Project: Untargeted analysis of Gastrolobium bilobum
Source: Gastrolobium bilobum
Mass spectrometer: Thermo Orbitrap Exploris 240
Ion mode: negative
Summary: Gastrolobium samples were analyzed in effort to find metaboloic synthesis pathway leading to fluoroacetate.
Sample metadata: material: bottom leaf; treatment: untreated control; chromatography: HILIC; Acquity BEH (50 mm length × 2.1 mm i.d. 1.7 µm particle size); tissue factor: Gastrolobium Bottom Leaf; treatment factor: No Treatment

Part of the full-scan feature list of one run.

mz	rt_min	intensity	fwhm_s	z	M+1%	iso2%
409.223	0.25	5.2e4	1	-	-	-
363.973	0.25	5.2e4	2	-	-	-
347.244	0.25	4.3e5	1	-	-	-
117.042	0.25	2.6e5	1	-	-	-
241.107	0.25	1.8e5	2	-	-	-
345.192	0.25	1.5e5	1	-	-	-
335.150	0.25	1.5e5	1	-	-	-
357.228	0.25	1.4e5	1	-	-	-
297.170	0.25	1.3e5	1	-	-	-
273.043	0.25	1.3e5	1	-	-	-
127.113	0.25	1.2e5	1	-	-	-
330.041	0.25	1.2e5	1	-	-	-
258.096	0.25	9.5e4	1	-	-	-
180.037	0.25	9.2e4	1	-	-	-
314.046	0.25	8.6e4	1	-	-	-
286.051	0.25	8.0e4	1	-	-	-
231.035	0.25	7.7e4	1	-	-	-
381.193	0.25	7.2e4	2	-	-	-
201.802	0.25	5.9e4	3	-	-	-
410.162	0.25	5.6e4	1	-	-	-
228.799	0.25	5.5e4	1	-	-	-
163.986	0.25	5.4e4	6	-	-	-
197.009	0.25	5.3e4	1	-	-	-
68.014	0.25	5.0e4	6	-	-	-
406.208	0.25	4.1e5	1	1	17	-
273.171	0.25	3.5e5	1	-	-	-
168.963	0.25	2.6e5	1	-	-	-
199.805	0.25	2.4e5	3	-	-	-
457.205	0.25	1.8e5	1	-	-	-
271.001	0.25	1.6e5	1	-	-	-
272.999	0.25	1.5e5	1	-	-	-
191.056	0.25	1.3e5	1	-	-	-
213.964	0.25	1.2e5	1	-	-	-
240.160	0.25	9.3e4	1	-	-	-
207.066	0.25	9.1e4	1	-	-	-
353.161	0.25	8.2e4	1	-	-	-
213.040	0.25	8.1e4	2	-	-	-
443.137	0.25	6.7e4	1	-	-	-
392.229	0.25	6.0e4	1	-	-	-
365.195	0.25	5.6e4	1	-	-	-
183.102	0.25	5.4e4	1	-	-	-
293.140	0.25	5.6e5	1	1	16	-
297.153	0.25	4.9e5	1	1	17	-
256.113	0.25	4.7e5	1	-	-	-
329.197	0.25	4.4e5	1	1	23	-
283.110	0.25	4.0e5	1	-	-	-
271.155	0.25	2.0e5	1	-	-	-
285.134	0.25	1.5e5	1	-	-	-
252.800	0.25	1.4e5	1	-	-	-
196.976	0.25	1.1e5	1	-	-	-
305.161	0.25	9.9e4	1	-	-	-
234.110	0.25	8.9e4	1	-	-	-
179.071	0.25	6.9e4	1	-	-	-
431.229	0.25	6.1e4	1	-	-	-
264.109	0.25	5.9e4	1	-	-	-
238.072	0.25	5.9e4	1	-	-	-
189.077	0.26	5.6e5	1	-	-	-
177.040	0.26	2.5e5	1	-	-	-
361.223	0.26	2.2e5	1	1	37	-
68.996	0.26	1.9e5	2	-	-	-
241.144	0.26	1.5e5	2	-	-	-
364.161	0.26	1.5e5	1	-	-	-
426.136	0.26	1.4e5	1	-	-	-
315.218	0.26	1.2e5	1	-	-	-
271.082	0.26	1.2e5	1	-	-	-
367.176	0.26	8.4e4	1	-	-	-
267.124	0.26	7.8e4	2	-	-	-
299.114	0.26	7.2e4	1	-	-	-
383.206	0.26	6.8e4	1	-	-	-
211.061	0.26	6.5e4	1	-	-	-
207.139	0.26	6.3e4	1	-	-	-
327.145	0.26	6.2e4	1	-	-	-
320.135	0.26	5.5e4	1	-	-	-
279.160	0.26	3.9e5	1	-	-	-
315.182	0.26	2.3e5	1	-	-	-
339.145	0.26	2.0e5	1	-	-	-
270.020	0.26	2.0e5	1	-	-	-
275.150	0.26	2.0e5	1	-	-	-
223.074	0.26	1.8e5	1	-	-	-
371.171	0.26	1.7e5	1	-	-	-
276.994	0.26	1.6e5	1	-	-	-
154.999	0.26	1.1e5	1	-	-	-
357.192	0.26	8.1e4	1	-	-	-
288.049	0.26	8.0e4	1	-	-	-
288.109	0.26	6.7e4	1	-	-	-
417.213	0.26	6.2e4	1	-	-	-
334.078	0.26	6.1e4	1	-	-	-
397.185	0.26	5.4e5	1	-	-	-
287.022	0.26	5.2e5	1	-	-	-
429.122	0.26	4.5e5	1	-	-	-
325.130	0.26	4.4e5	1	-	-	-
179.035	0.26	4.2e5	1	-	-	-
358.078	0.26	4.2e5	1	-	-	-
243.124	0.26	3.1e5	1	1	19	-
257.139	0.26	3.0e5	1	-	-	-
272.075	0.26	2.8e5	1	-	-	-
225.113	0.26	2.7e5	1	-	-	-
308.092	0.26	2.7e5	1	1	26	-
125.097	0.26	2.3e5	1	-	-	-
277.184	0.26	2.1e5	1	-	-	-
